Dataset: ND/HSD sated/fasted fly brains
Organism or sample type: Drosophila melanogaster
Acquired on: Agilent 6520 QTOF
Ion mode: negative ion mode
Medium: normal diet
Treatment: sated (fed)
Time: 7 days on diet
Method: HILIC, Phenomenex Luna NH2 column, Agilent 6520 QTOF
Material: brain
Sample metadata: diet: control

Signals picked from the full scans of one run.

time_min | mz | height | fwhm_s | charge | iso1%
12.26 | 450.820 | 1.2e3 | 11 | - | -
12.26 | 346.851 | 9.1e2 | 21 | - | -
12.26 | 346.931 | 9.1e2 | 24 | - | -
12.27 | 532.978 | 1.4e3 | 13 | - | -
12.27 | 322.964 | 1.0e3 | 10 | - | -
12.29 | 434.946 | 2.2e3 | 45 | - | -
12.29 | 426.942 | 2.0e3 | 25 | - | -
12.29 | 310.933 | 1.5e3 | 9 | - | -
12.29 | 258.849 | 1.4e3 | 14 | - | -
12.29 | 344.849 | 1.3e3 | 15 | - | -
12.29 | 498.818 | 1.0e3 | 13 | - | -
12.29 | 514.792 | 7.2e2 | 8 | - | -
12.29 | 622.760 | 7.1e2 | 25 | - | -
12.29 | 330.985 | 6.8e2 | 24 | - | -
12.31 | 410.822 | 1.6e3 | 30 | - | -
12.31 | 177.984 | 1.3e3 | 17 | - | -
12.31 | 127.001 | 1.3e3 | 33 | - | -
12.31 | 509.015 | 1.1e3 | 26 | - | -
12.31 | 338.927 | 1.0e3 | 20 | - | -
12.31 | 411.990 | 9.5e2 | 36 | - | -
12.31 | 518.784 | 9.3e2 | 5 | - | -
12.31 | 404.967 | 7.8e2 | 16 | - | -
12.31 | 224.021 | 7.3e2 | 8 | - | -
12.31 | 558.772 | 7.3e2 | 8 | - | -
12.31 | 568.741 | 7.2e2 | 11 | - | -
12.31 | 298.845 | 6.6e2 | 6 | - | -
12.32 | 362.901 | 1.6e3 | 9 | - | -
12.32 | 99.006 | 1.4e3 | 43 | - | -
12.32 | 388.025 | 1.1e3 | 20 | - | -
12.32 | 516.786 | 1.0e3 | 22 | - | -
12.32 | 182.924 | 9.0e2 | 24 | - | -
12.32 | 258.925 | 7.3e2 | 18 | - | -
12.32 | 336.950 | 7.2e2 | 7 | - | -
12.32 | 574.747 | 7.1e2 | 11 | - | -
12.32 | 285.099 | 6.8e2 | 11 | - | -
12.34 | 328.899 | 2.2e3 | 32 | - | -
12.34 | 320.897 | 1.1e3 | 15 | - | -
12.34 | 236.067 | 1.0e3 | 14 | - | -
12.34 | 364.816 | 9.3e2 | 9 | - | -
12.34 | 178.981 | 8.7e2 | 22 | - | -
12.34 | 492.814 | 8.6e2 | 21 | - | -
12.34 | 420.933 | 8.4e2 | 22 | - | -
12.34 | 115.075 | 7.8e2 | 34 | - | -
12.34 | 662.758 | 7.5e2 | 10 | - | -
12.34 | 364.971 | 7.2e2 | 7 | - | -
12.34 | 516.858 | 7.2e2 | 10 | - | -
12.34 | 360.825 | 6.9e2 | 25 | - | -
12.36 | 340.988 | 1.5e3 | 44 | - | -
12.36 | 230.921 | 1.3e3 | 35 | - | -
12.36 | 450.825 | 1.2e3 | 9 | - | -
12.36 | 344.854 | 1.2e3 | 13 | - | -
12.36 | 506.829 | 8.0e2 | 11 | - | -
12.36 | 458.906 | 7.6e2 | 11 | - | -
12.36 | 468.851 | 6.9e2 | 7 | - | -
12.36 | 322.890 | 6.9e2 | 10 | - | -
12.37 | 354.859 | 1.7e3 | 26 | - | -
12.37 | 358.943 | 1.5e3 | 35 | - | -
12.37 | 392.934 | 1.3e3 | 49 | - | -
12.37 | 256.921 | 1.0e3 | 10 | - | -
12.37 | 422.989 | 9.3e2 | 25 | - | -
12.37 | 376.903 | 9.1e2 | 30 | - | -
12.37 | 199.170 | 7.5e2 | 16 | - | -
12.39 | 516.949 | 1.4e3 | 38 | - | -
12.39 | 392.855 | 1.3e3 | 25 | - | -
12.39 | 137.035 | 1.3e3 | 21 | - | -
12.39 | 458.826 | 9.8e2 | 16 | - | -
12.39 | 174.920 | 9.1e2 | 14 | - | -
12.39 | 257.045 | 8.5e2 | 12 | - | -
12.39 | 452.811 | 8.5e2 | 17 | - | -
12.39 | 466.951 | 7.4e2 | 16 | - | -
12.41 | 247.984 | 1.0e3 | 6 | - | -
12.41 | 278.903 | 6.9e2 | 10 | - | -
12.42 | 183.005 | 1.1e3 | 62 | - | -
12.42 | 330.901 | 8.5e2 | 16 | - | -
12.42 | 534.812 | 6.8e2 | 5 | - | -
12.42 | 182.920 | 6.8e2 | 10 | - | -
12.44 | 280.898 | 1.1e3 | 7 | - | -
12.44 | 408.828 | 8.3e2 | 12 | - | -
12.46 | 180.041 | 1.3e3 | 12 | - | -
12.46 | 1002.919 | 8.4e2 | 27 | - | -
12.46 | 384.945 | 7.9e2 | 7 | - | -
12.46 | 498.828 | 7.7e2 | 9 | - | -
12.46 | 346.855 | 7.4e2 | 8 | - | -
12.46 | 208.932 | 7.3e2 | 17 | - | -
12.46 | 302.868 | 6.9e2 | 17 | - | -
12.47 | 258.045 | 8.7e2 | 13 | - | -
12.47 | 411.985 | 8.3e2 | 16 | - | -
12.49 | 283.264 | 1.1e3 | 58 | - | -
12.49 | 402.984 | 9.1e2 | 12 | - | -
12.51 | 306.857 | 9.4e2 | 10 | - | -
12.52 | 198.896 | 8.0e2 | 6 | - | -
12.54 | 305.081 | 1.8e3 | 18 | - | -
12.54 | 329.984 | 1.7e3 | 26 | - | -
12.54 | 211.042 | 1.5e3 | 15 | - | -
12.54 | 371.902 | 1.2e3 | 12 | - | -
12.54 | 444.979 | 1.1e3 | 8 | - | -
12.54 | 371.978 | 8.3e2 | 13 | - | -
12.56 | 151.020 | 1.8e3 | 12 | - | -
12.56 | 130.040 | 1.7e3 | 14 | - | -
12.56 | 428.983 | 1.3e3 | 13 | - | -
12.56 | 480.006 | 1.0e3 | 16 | - | -
12.56 | 249.969 | 9.4e2 | 13 | - | -
12.56 | 478.026 | 8.4e2 | 10 | - | -
12.56 | 224.928 | 7.4e2 | 7 | - | -
12.57 | 247.976 | 2.0e3 | 13 | - | -
12.57 | 374.044 | 2.0e3 | 16 | - | -
12.57 | 419.904 | 1.7e3 | 13 | - | -
12.57 | 396.025 | 1.5e3 | 16 | 1 | 36
12.57 | 337.018 | 1.5e3 | 6 | - | -
12.57 | 302.946 | 1.2e3 | 33 | - | -
12.57 | 398.004 | 1.0e3 | 13 | - | -
12.57 | 377.974 | 9.0e2 | 19 | - | -
12.57 | 305.936 | 8.1e2 | 17 | - | -
12.57 | 236.061 | 8.0e2 | 6 | - | -
12.57 | 395.939 | 7.6e2 | 6 | - | -
12.57 | 525.868 | 7.2e2 | 21 | - | -
12.59 | 302.003 | 1.7e3 | 11 | - | -
12.59 | 419.984 | 1.2e3 | 20 | - | -
12.59 | 380.979 | 1.2e3 | 7 | - | -
12.59 | 337.014 | 1.1e3 | 8 | - | -
12.59 | 271.954 | 9.6e2 | 9 | - | -
12.59 | 355.931 | 9.0e2 | 12 | - | -
12.59 | 227.201 | 8.3e2 | 33 | - | -
12.59 | 1030.012 | 7.7e2 | 32 | - | -
12.59 | 204.912 | 7.3e2 | 11 | - | -
12.59 | 501.988 | 6.9e2 | 17 | - | -
12.59 | 361.059 | 6.7e2 | 10 | - | -
12.61 | 354.013 | 1.9e3 | 17 | - | -
12.61 | 360.986 | 8.7e2 | 31 | - | -
12.61 | 459.976 | 7.7e2 | 15 | - | -
12.61 | 443.946 | 7.0e2 | 12 | - | -
12.61 | 430.078 | 6.9e2 | 9 | - | -
12.62 | 292.041 | 2.3e3 | 15 | - | -
12.62 | 337.984 | 2.2e3 | 16 | - | -
12.62 | 353.934 | 1.6e3 | 14 | - | -
12.62 | 267.987 | 1.5e3 | 15 | - | -
12.62 | 401.937 | 1.4e3 | 15 | - | -
12.62 | 289.977 | 1.3e3 | 11 | - | -
12.62 | 434.860 | 1.2e3 | 36 | - | -
12.62 | 358.995 | 1.2e3 | 12 | - | -
12.62 | 456.047 | 9.5e2 | 18 | - | -
12.62 | 411.899 | 8.1e2 | 10 | - | -
12.62 | 217.003 | 7.6e2 | 12 | - | -
12.62 | 466.953 | 6.9e2 | 36 | - | -
12.64 | 467.910 | 1.1e3 | 10 | - | -
12.64 | 459.897 | 1.1e3 | 15 | - | -
12.64 | 213.012 | 1.0e3 | 20 | - | -
12.64 | 383.040 | 8.1e2 | 6 | - | -
12.64 | 233.026 | 7.5e2 | 12 | - | -
12.64 | 379.974 | 7.3e2 | 19 | - | -
12.66 | 165.990 | 9.4e2 | 12 | - | -
12.69 | 280.968 | 2.3e3 | 37 | - | -
12.69 | 458.829 | 9.4e2 | 15 | - | -
12.69 | 346.010 | 7.9e2 | 8 | - | -
12.69 | 320.903 | 7.2e2 | 23 | - | -
12.69 | 280.901 | 6.7e2 | 7 | - | -
12.71 | 384.950 | 7.9e2 | 19 | - | -
12.71 | 983.996 | 7.5e2 | 17 | - | -
12.72 | 376.905 | 1.0e3 | 32 | - | -
12.72 | 458.833 | 8.5e2 | 20 | - | -
12.74 | 164.974 | 1.3e3 | 40 | - | -
12.76 | 276.942 | 1.9e3 | 86 | - | -
12.76 | 213.013 | 1.1e3 | 38 | - | -
12.76 | 354.864 | 9.4e2 | 15 | - | -
12.76 | 562.806 | 6.8e2 | 10 | - | -
12.77 | 400.867 | 2.2e3 | 49 | - | -
12.77 | 354.859 | 1.0e3 | 23 | - | -
12.77 | 450.831 | 7.8e2 | 36 | - | -
12.77 | 336.956 | 7.7e2 | 17 | - | -
12.77 | 238.896 | 6.9e2 | 8 | - | -
12.79 | 230.925 | 1.5e3 | 9 | - | -
12.79 | 392.858 | 1.2e3 | 12 | - | -
12.79 | 174.954 | 1.1e3 | 4 | - | -
12.79 | 218.977 | 7.5e2 | 7 | - | -
12.79 | 534.813 | 7.3e2 | 25 | - | -
12.81 | 310.931 | 2.2e3 | 39 | - | -
12.81 | 255.979 | 1.8e3 | 12 | - | -
12.81 | 258.986 | 1.8e3 | 54 | - | -
12.81 | 344.952 | 1.5e3 | 21 | - | -
12.81 | 302.949 | 1.4e3 | 36 | - | -
12.81 | 594.781 | 6.8e2 | 17 | - | -
12.82 | 288.900 | 7.7e2 | 27 | - | -
12.82 | 217.007 | 7.2e2 | 7 | - | -
12.82 | 512.831 | 6.9e2 | 15 | - | -
12.82 | 422.989 | 6.6e2 | 21 | - | -
12.84 | 612.791 | 8.1e2 | 33 | - | -
12.86 | 238.957 | 1.1e3 | 38 | - | -
12.86 | 156.986 | 9.5e2 | 39 | - | -
12.86 | 199.169 | 8.2e2 | 50 | - | -
12.86 | 326.906 | 8.0e2 | 29 | - | -
12.87 | 440.868 | 1.2e3 | 12 | - | -
12.87 | 562.800 | 7.8e2 | 22 | - | -
12.89 | 180.950 | 1.3e3 | 16 | - | -
12.89 | 434.857 | 1.1e3 | 22 | - | -
12.89 | 162.962 | 9.0e2 | 35 | - | -
12.89 | 506.830 | 8.4e2 | 38 | - | -
12.89 | 392.863 | 8.1e2 | 10 | - | -
12.89 | 428.845 | 6.6e2 | 16 | - | -
12.91 | 344.865 | 8.5e2 | 44 | - | -
12.92 | 180.946 | 1.3e3 | 13 | - | -
